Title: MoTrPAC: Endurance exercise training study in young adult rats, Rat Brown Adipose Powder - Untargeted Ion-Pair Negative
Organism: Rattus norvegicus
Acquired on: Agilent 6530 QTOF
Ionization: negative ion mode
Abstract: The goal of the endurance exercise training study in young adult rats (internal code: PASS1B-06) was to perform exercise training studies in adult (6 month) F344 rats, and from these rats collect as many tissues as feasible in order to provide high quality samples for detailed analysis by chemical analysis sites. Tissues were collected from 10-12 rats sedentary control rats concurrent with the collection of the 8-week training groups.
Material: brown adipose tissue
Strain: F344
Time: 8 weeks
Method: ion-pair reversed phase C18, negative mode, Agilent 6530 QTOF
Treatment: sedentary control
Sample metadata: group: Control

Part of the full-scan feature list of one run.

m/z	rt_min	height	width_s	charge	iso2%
423.003	4.43	2.8e3	9	-	-
398.982	4.50	5.1e3	69	-	-
365.135	4.50	3.0e3	7	-	-
340.997	4.50	2.7e3	18	-	-
392.965	4.52	4.8e3	20	-	-
511.952	4.52	3.8e3	17	-	-
394.962	4.52	2.5e3	16	-	-
474.968	4.53	4.7e3	18	-	-
381.010	4.53	4.3e3	19	-	-
456.996	4.53	2.9e3	60	-	-
463.012	4.53	2.6e3	16	-	-
574.950	4.53	2.5e3	17	-	-
296.900	4.53	2.3e3	12	-	-
534.927	4.53	2.2e3	6	-	-
374.993	4.55	5.6e3	16	-	-
435.966	4.55	3.4e3	69	-	-
491.965	4.55	2.2e3	18	-	-
429.949	4.57	4.4e3	19	-	-
422.998	4.57	3.1e3	8	-	-
516.955	4.57	3.0e3	15	-	-
605.912	4.57	2.3e3	17	-	-
529.925	4.58	5.1e3	15	-	-
556.970	4.58	3.3e3	18	-	-
480.985	4.58	3.2e3	44	-	-
434.952	4.58	2.9e3	17	-	-
498.985	4.58	2.7e3	16	-	-
431.942	4.58	2.2e3	15	-	-
299.006	4.60	6.8e3	17	-	-
476.964	4.60	2.6e3	12	-	-
413.983	4.60	2.1e3	72	-	-
525.901	4.60	2.1e3	17	-	-
538.998	4.62	2.1e3	36	-	-
404.064	4.67	7.9e3	10	-	-
173.962	4.67	3.7e3	8	-	-
498.020	4.67	3.4e3	10	-	-
537.003	4.67	2.7e3	10	-	-
454.999	4.67	2.6e3	10	-	-
586.043	4.67	2.3e3	11	-	-
598.002	4.67	2.1e3	9	-	-
340.034	4.68	7.2e3	8	1	34
445.091	4.68	6.5e3	6	1	39
427.119	4.68	6.0e3	7	-	-
372.993	4.68	5.0e3	7	-	-
422.036	4.68	4.9e3	11	-	-
527.095	4.68	4.5e3	6	-	-
532.177	4.68	4.4e3	5	-	-
451.113	4.68	4.4e3	5	-	-
509.122	4.68	4.3e3	8	1	-
124.008	4.68	4.0e3	9	-	-
360.163	4.68	4.0e3	6	-	-
524.086	4.68	3.3e3	6	-	-
394.947	4.68	3.3e3	6	-	-
518.151	4.68	2.7e3	6	-	-
433.136	4.68	2.6e3	7	-	-
303.989	4.68	2.4e3	8	-	-
424.034	4.68	2.4e3	11	-	-
480.049	4.68	2.4e3	9	-	-
585.009	4.68	2.3e3	6	-	-
632.152	4.68	2.3e3	4	-	-
377.937	4.68	2.2e3	12	-	-
337.026	4.70	1.0e4	8	1	-
442.084	4.70	1.0e4	6	1	-
246.075	4.70	8.7e3	8	-	-
500.002	4.70	6.4e3	6	-	-
504.040	4.70	4.0e3	10	1	46
419.030	4.70	3.5e3	9	-	-
173.102	4.70	3.4e3	7	-	-
503.008	4.70	2.9e3	5	-	-
485.032	4.70	2.9e3	5	-	-
328.078	4.70	2.9e3	8	-	-
614.179	4.70	2.9e3	5	-	-
199.851	4.70	2.8e3	27	-	-
470.977	4.70	2.5e3	11	-	-
580.024	4.70	2.5e3	10	-	-
609.098	4.70	2.4e3	6	-	-
379.976	4.70	2.4e3	9	-	-
582.016	4.70	2.3e3	6	-	-
482.995	4.70	2.3e3	9	-	-
331.091	4.70	2.2e3	9	-	-
280.013	4.72	3.8e3	8	-	-
337.928	4.72	3.0e3	10	-	-
436.150	4.72	2.9e3	6	-	-
103.921	4.72	2.7e3	12	-	-
334.919	4.72	2.6e3	5	-	-
486.066	4.73	3.3e3	11	-	-
207.968	4.83	2.6e3	18	-	-
574.952	4.85	2.3e3	6	-	-
610.913	4.85	2.1e3	16	-	-
482.985	4.87	2.2e3	12	-	-
114.935	4.88	2.2e3	19	-	-
410.939	4.90	3.7e3	42	1	71
141.017	4.92	7.9e3	65	-	-
383.114	4.93	3.9e3	11	-	-
660.054	4.93	3.5e3	12	-	-
365.919	4.95	9.0e3	55	1	-
645.090	4.95	5.0e3	10	1	-
422.933	4.95	2.7e3	18	-	-
494.937	4.95	2.2e3	43	-	-
657.946	4.95	2.2e3	21	-	-
603.041	4.97	4.4e3	9	-	-
286.060	4.97	3.6e3	9	-	-
574.947	4.97	2.5e3	42	-	-
492.943	4.97	2.2e3	14	-	-
523.907	4.97	2.2e3	42	-	-
975.207	4.98	6.5e3	8	1	-
997.190	4.98	3.4e3	9	1	-
627.018	4.98	2.8e3	13	1	-
334.977	4.98	2.3e3	31	-	-
370.923	4.98	2.3e3	34	-	-
325.903	4.98	2.1e3	32	-	-
447.922	5.00	6.1e3	47	-	-
347.947	5.00	5.2e3	59	-	-
367.916	5.00	4.0e3	53	-	-
368.923	5.00	2.8e3	43	-	-
449.917	5.02	2.9e3	50	-	-
289.883	5.05	2.9e3	26	-	-
492.949	5.05	2.1e3	9	-	-
429.950	5.07	5.5e3	44	-	-
576.939	5.07	2.3e3	53	-	-
416.980	5.10	2.9e3	29	-	-
288.084	5.10	2.5e3	26	-	-
510.937	5.10	2.4e3	7	-	-
353.963	5.12	2.9e3	48	-	-
517.142	5.13	3.6e3	7	-	-
463.024	5.15	3.2e3	6	-	-
447.062	5.17	5.5e3	13	1	-
525.005	5.17	3.5e3	8	-	-
469.044	5.17	2.4e3	7	-	-
497.983	5.18	2.2e3	41	-	-
611.926	5.20	2.3e3	48	-	-
531.920	5.23	3.2e3	44	-	-
476.961	5.23	2.2e3	12	-	-
118.926	5.25	4.1e3	51	-	-
211.959	5.25	2.7e3	21	-	-
415.980	5.25	2.3e3	40	-	-
462.926	5.27	2.7e3	34	-	-
422.998	5.27	2.6e3	40	-	-
480.990	5.27	2.6e3	17	-	-
549.037	5.28	3.3e3	10	-	-
593.951	5.28	2.3e3	14	-	-
913.096	5.30	3.1e3	7	-	-
560.993	5.30	3.0e3	12	-	-
566.958	5.30	2.6e3	10	-	-
467.035	5.32	9.9e3	9	1	-
544.979	5.32	8.3e3	9	1	-
543.021	5.32	5.9e3	9	1	-
891.114	5.32	5.6e3	7	1	-
557.985	5.32	3.8e3	10	-	-
625.025	5.32	2.8e3	9	-	-
558.985	5.32	2.4e3	14	-	-
579.970	5.32	2.2e3	9	-	-
340.995	5.33	2.7e3	40	-	-
491.965	5.33	2.6e3	48	-	-
373.991	5.33	2.6e3	17	-	-
394.960	5.33	2.6e3	47	-	-
412.937	5.33	2.4e3	10	-	-
318.975	5.33	2.4e3	62	-	-
249.979	5.35	9.8e3	79	-	-
267.935	5.35	6.7e3	73	1	-
189.957	5.35	4.9e3	75	-	-
605.910	5.35	2.8e3	41	-	-
982.998	5.37	9.1e3	4	-	-
1155.978	5.37	6.4e3	6	-	-
1062.017	5.37	4.8e3	5	-	-
779.120	5.37	4.0e3	5	-	-
455.995	5.37	2.8e3	69	-	-
491.050	5.37	2.7e3	5	-	-
415.061	5.38	5.1e3	5	-	-
432.983	5.38	4.0e3	6	-	-
681.207	5.38	2.5e3	6	-	-
331.981	5.40	2.4e3	54	-	-
492.953	5.40	2.2e3	7	-	-
250.975	5.42	3.1e3	10	-	-
293.018	5.43	3.6e3	8	-	-
247.963	5.43	2.7e3	8	-	-
293.046	5.43	2.5e3	5	-	-
445.908	5.43	2.4e3	9	-	-
135.030	5.45	7.1e3	9	-	-
241.012	5.45	5.9e3	5	-	-
195.052	5.45	3.2e3	5	-	-
329.967	5.45	2.2e3	7	-	-
375.021	5.47	3.5e3	8	-	-
405.952	5.47	2.1e3	5	-	-
251.975	5.50	3.9e3	51	-	-
841.247	5.50	2.6e3	11	-	-
349.939	5.50	2.3e3	27	-	-
504.935	5.52	2.8e3	48	-	-
586.936	5.52	2.2e3	49	-	-
412.956	5.53	4.0e3	5	1	-
159.941	5.53	3.0e3	18	-	-
461.987	5.53	2.6e3	4	-	-
445.992	5.55	1.1e4	5	-	-
388.979	5.55	9.6e3	5	1	45
371.007	5.55	7.0e3	6	-	-
431.029	5.55	6.9e3	5	-	-
102.976	5.55	6.8e3	8	-	-
645.052	5.55	5.8e3	5	-	-
385.972	5.55	5.3e3	5	-	-
403.982	5.55	5.1e3	5	-	-
467.973	5.55	5.1e3	7	1	-
